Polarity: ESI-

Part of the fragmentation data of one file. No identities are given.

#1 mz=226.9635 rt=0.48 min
1) 226.9636 100

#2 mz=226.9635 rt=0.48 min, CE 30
1) 96.8609 10
2) 102.9861 16
3) 114.9862 8
4) 130.9807 93
5) 158.9755 100

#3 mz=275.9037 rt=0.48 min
1) 173.9232 100
2) 275.9037 87

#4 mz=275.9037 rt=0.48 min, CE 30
1) 73.0657 69
2) 96.8624 100

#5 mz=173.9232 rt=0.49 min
1) 173.9232 100

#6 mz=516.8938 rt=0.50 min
1) 386.9376 38
2) 387.9388 17
3) 388.9358 16
4) 389.9371 5
5) 402.9150 100
6) 403.9162 25
7) 404.9128 26
8) 405.9110 5
9) 418.8917 47
10) 419.8940 9
11) 420.8872 8
12) 434.8675 9
13) 470.9019 6
14) 516.8940 15

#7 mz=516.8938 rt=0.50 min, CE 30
1) 72.2240 70
2) 96.8618 100

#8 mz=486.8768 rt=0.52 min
1) 174.9538 100
2) 178.9747 6

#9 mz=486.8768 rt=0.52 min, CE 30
1) 174.9528 100

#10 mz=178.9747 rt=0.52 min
1) 174.9787 3
2) 178.9747 100

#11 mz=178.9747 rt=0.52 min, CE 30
1) 87.0060 8
2) 90.9954 42
3) 122.9559 6
4) 134.9852 100
5) 150.9511 24
6) 161.0427 5
7) 178.9745 19

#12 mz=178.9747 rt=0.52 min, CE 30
1) 90.9954 39
2) 134.9852 100
3) 178.9749 16

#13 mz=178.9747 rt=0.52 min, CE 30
1) 90.9955 37
2) 96.8587 6
3) 134.9851 100
4) 178.9750 18

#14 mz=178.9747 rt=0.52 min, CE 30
1) 90.9954 39
2) 134.9852 100
3) 178.9746 16

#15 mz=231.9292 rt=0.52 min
1) 231.9292 100

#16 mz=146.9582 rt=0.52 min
1) 146.9582 100

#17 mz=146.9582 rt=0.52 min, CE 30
1) 87.9230 97
2) 96.8570 95
3) 102.9457 100

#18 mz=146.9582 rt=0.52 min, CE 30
1) 72.4877 50
2) 96.8625 100

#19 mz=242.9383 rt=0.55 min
1) 242.9385 100

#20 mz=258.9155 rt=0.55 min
1) 242.9385 100
2) 243.9389 10
3) 244.9352 13
4) 258.9156 34

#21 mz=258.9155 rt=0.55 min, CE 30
1) 146.9583 86
2) 174.9529 100

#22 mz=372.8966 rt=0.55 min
1) 372.8966 100

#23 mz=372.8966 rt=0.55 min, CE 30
1) 174.9534 100
2) 288.9353 84

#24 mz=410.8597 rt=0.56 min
1) 242.9385 100
2) 243.9389 10
3) 244.9352 13
4) 410.8597 24

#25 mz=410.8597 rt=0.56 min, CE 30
1) 96.8588 52
2) 158.9757 100

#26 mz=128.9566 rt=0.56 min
1) 128.9568 100

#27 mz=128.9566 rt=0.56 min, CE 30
1) 72.3658 63
2) 96.8584 100

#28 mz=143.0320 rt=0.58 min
1) 143.0321 100

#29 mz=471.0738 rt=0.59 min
1) 146.0428 37
2) 149.0422 8
3) 161.0423 25
4) 165.0375 100
5) 166.0404 4
6) 461.0443 33
7) 463.0430 11
8) 471.0739 46

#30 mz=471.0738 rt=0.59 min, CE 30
1) 72.5975 43
2) 96.8629 44
3) 128.9563 100
4) 341.1058 71
